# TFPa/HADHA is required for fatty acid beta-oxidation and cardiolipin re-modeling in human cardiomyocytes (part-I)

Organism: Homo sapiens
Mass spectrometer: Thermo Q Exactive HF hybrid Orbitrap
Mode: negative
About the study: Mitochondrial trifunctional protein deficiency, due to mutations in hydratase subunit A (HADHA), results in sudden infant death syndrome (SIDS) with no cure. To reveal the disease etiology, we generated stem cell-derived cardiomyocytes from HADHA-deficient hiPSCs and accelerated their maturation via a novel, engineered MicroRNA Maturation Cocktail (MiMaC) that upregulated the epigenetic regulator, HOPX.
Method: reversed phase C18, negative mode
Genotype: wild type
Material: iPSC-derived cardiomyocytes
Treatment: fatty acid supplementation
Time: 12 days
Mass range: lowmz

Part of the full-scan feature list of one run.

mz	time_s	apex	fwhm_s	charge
263.9500	485	1.4e5	5	-
212.0557	486	2.9e5	12	-
119.0239	486	2.5e5	64	-
734.6687	486	2.4e5	5	1
720.6526	486	2.3e5	3	1
652.6260	486	2.1e5	4	-
666.6417	486	2.1e5	5	1
117.0446	486	1.2e5	12	-
735.4804	486	6.5e5	4	2
653.6289	487	1.6e5	3	-
211.2301	487	1.4e5	5	-
212.9241	487	1.2e5	5	-
369.1591	487	1.5e5	11	-
808.6144	487	8.3e5	4	1
710.4722	487	8.2e5	5	2
136.8905	487	4.5e5	4	-
114.9351	487	2.5e5	42	-
135.8937	487	2.3e5	3	-
648.6295	488	5.6e5	5	1
212.0179	488	7.9e5	15	-
208.3508	488	1.5e5	5	-
215.8994	488	1.5e5	9	-
212.1318	489	8.8e5	13	-
212.0154	489	6.4e5	5	-
777.5937	489	2.2e5	8	-
171.1382	489	1.8e5	18	-
563.3993	489	1.2e5	7	-
212.0557	490	3.1e5	3	-
359.1537	490	2.4e5	12	-
345.1377	490	2.0e5	15	-
451.3117	490	1.2e5	7	-
255.0727	491	1.9e5	11	-
316.1041	492	4.4e5	10	1
819.6407	492	3.6e5	8	1
619.4623	492	3.5e5	14	1
805.6249	492	2.7e5	9	1
605.4472	492	2.1e5	14	-
694.6640	492	1.9e5	2	-
577.4151	492	1.7e5	9	-
778.5960	492	1.5e5	5	1
763.5782	492	1.5e5	9	-
113.0596	492	1.2e5	3	-
269.2125	492	1.2e5	8	-
293.1760	492	8.4e5	16	1
298.1300	492	3.1e5	12	-
434.3385	492	2.7e5	7	-
493.3598	492	2.7e5	13	-
383.1746	492	2.1e5	11	-
339.2000	492	2.0e5	8	-
256.0830	492	1.5e5	9	-
239.0953	492	1.5e5	4	-
341.1277	492	1.4e5	6	-
211.2279	492	2.2e5	4	-
212.9264	492	2.2e5	4	-
473.2828	493	2.1e5	14	-
578.4182	494	1.2e5	3	-
122.0348	494	1.4e5	5	-
133.0396	494	1.2e5	3	-
114.9350	495	2.1e5	5	-
212.0967	495	1.3e5	7	-
139.0060	495	6.0e5	23	-
136.8906	496	4.3e5	5	-
279.2329	496	1.8e5	29	-
135.8937	496	1.6e5	5	-
120.0555	496	4.1e5	267	-
119.0239	496	2.5e5	9	-
146.0349	496	1.2e5	5	-
403.3066	497	1.3e5	5	-
290.9690	497	1.2e5	2	-
140.9853	497	1.1e5	7	-
134.8936	497	1.0e6	4	-
736.4883	497	9.5e5	5	2
212.0191	497	7.9e5	8	1
313.0785	497	2.3e5	3	-
223.0279	497	1.2e5	3	-
795.5966	497	1.2e5	4	-
102.9307	498	1.9e5	18	-
165.0401	498	1.8e5	4	-
239.0594	498	3.2e5	4	-
122.0348	498	1.9e5	12	-
737.4914	499	3.3e5	5	-
208.3535	499	1.3e5	7	-
146.9649	499	9.1e5	4	-
493.4995	499	3.5e5	4	1
116.9197	499	2.1e5	15	-
508.3499	499	1.5e5	5	-
136.0505	499	1.4e5	7	-
158.9382	500	1.8e5	8	-
737.9932	500	1.5e5	5	-
710.6686	500	1.5e5	3	-
116.9273	500	9.0e5	8	-
245.0680	500	1.5e5	3	-
211.2264	500	1.3e5	2	-
135.0348	501	1.7e5	15	-
129.9746	501	1.5e5	4	-
212.1288	501	6.8e5	3	-
194.9880	501	1.3e5	9	-
262.9764	501	1.2e5	8	-
291.0075	502	1.3e5	9	-
481.3310	502	1.8e5	15	-
143.9904	502	1.6e5	5	-
112.9844	503	8.3e5	11	-
394.2631	503	7.7e5	14	1
212.0589	503	3.8e5	7	-
119.9458	503	3.8e5	11	-
160.9729	503	2.9e5	16	-
116.9713	503	2.3e5	12	-
220.0197	503	2.2e5	14	-
276.9917	503	2.0e5	9	-
209.0041	503	2.0e5	11	-
223.0198	503	1.9e5	11	-
141.0522	503	1.8e5	14	-
270.9750	503	1.6e5	12	-
822.6150	503	1.2e5	4	-
243.9532	503	2.1e5	10	-
121.9429	503	1.6e5	6	-
212.0221	504	3.0e5	4	-
203.0228	504	1.3e5	10	-
116.9273	504	9.1e5	3	-
215.8968	504	1.5e5	5	-
212.0161	505	7.4e5	7	-
284.9906	505	1.5e5	12	-
156.0557	505	1.6e5	7	-
156.9899	505	1.3e5	6	-
178.0614	506	1.6e5	13	-
212.1005	506	1.5e5	21	-
245.0680	506	1.4e5	5	-
128.0035	506	1.2e5	11	-
116.9273	506	8.6e5	5	-
736.4881	506	4.6e5	5	-
117.9275	506	1.5e5	12	-
212.1286	507	7.3e5	5	-
118.0399	507	4.8e5	51	-
749.4957	507	1.9e5	10	-
263.9500	507	1.5e5	5	-
711.4804	508	4.8e5	5	2
114.9351	508	2.6e5	16	-
134.0349	508	2.2e5	130	-
135.8937	508	1.8e5	2	-
171.1018	508	1.4e5	13	-
212.0155	509	6.4e5	3	-
119.0239	509	2.0e5	11	-
212.0523	509	1.5e5	9	-
507.3757	510	3.0e5	11	-
420.3231	510	2.9e5	18	-
605.4469	510	2.6e5	7	1
712.4835	510	1.9e5	5	-
749.9978	510	1.8e5	5	-
294.1794	510	1.8e5	7	-
777.5933	510	2.5e5	9	-
806.6272	510	1.8e5	9	1
369.1591	510	1.6e5	11	-
212.0175	510	8.4e5	21	-
302.0887	510	3.9e5	11	-
405.3042	510	1.9e5	15	-
211.2258	510	1.8e5	3	-
821.6424	510	1.3e5	3	-
273.9788	510	1.3e5	7	-
620.4647	511	1.4e5	8	-
819.6407	512	4.2e5	9	1
298.1300	512	2.8e5	12	-
359.1534	512	2.4e5	12	-
383.1746	512	2.0e5	7	-
577.4150	512	1.6e5	11	-
339.2329	512	1.6e5	8	-
256.0830	512	1.4e5	12	-
212.0900	512	4.4e5	211	-
255.0726	512	1.9e5	11	-
215.8963	512	1.4e5	9	-
212.0967	512	1.4e5	8	-
208.3537	512	1.4e5	12	-
360.1481	512	1.1e5	4	-
212.1317	513	8.6e5	17	1
146.0237	513	1.4e5	6	-
105.0446	513	1.2e5	6	-
450.3154	513	5.1e5	13	-
805.6250	513	3.1e5	10	-
493.3588	513	2.6e5	12	-
345.1376	513	2.0e5	12	-
114.9350	513	1.9e5	4	-
473.2827	513	1.8e5	10	-
403.3069	513	1.7e5	2	-
891.6804	513	1.4e5	8	1
241.1079	513	1.2e5	4	-
763.5780	514	1.9e5	10	-
465.3264	514	1.7e5	3	-
341.1279	514	1.2e5	8	-
123.0552	515	1.4e5	6	-
778.5960	515	1.3e5	12	1
212.1284	515	6.4e5	6	-
339.2001	515	1.9e5	10	-
115.0753	516	1.3e5	11	-
136.8905	516	4.9e5	3	-
135.8937	516	1.3e5	4	-
212.9240	516	1.2e5	2	-
117.9275	517	1.4e5	3	-
212.9268	517	2.0e5	7	-
263.9500	517	1.4e5	5	-
146.9649	518	6.4e5	3	-
212.0556	518	2.4e5	5	-
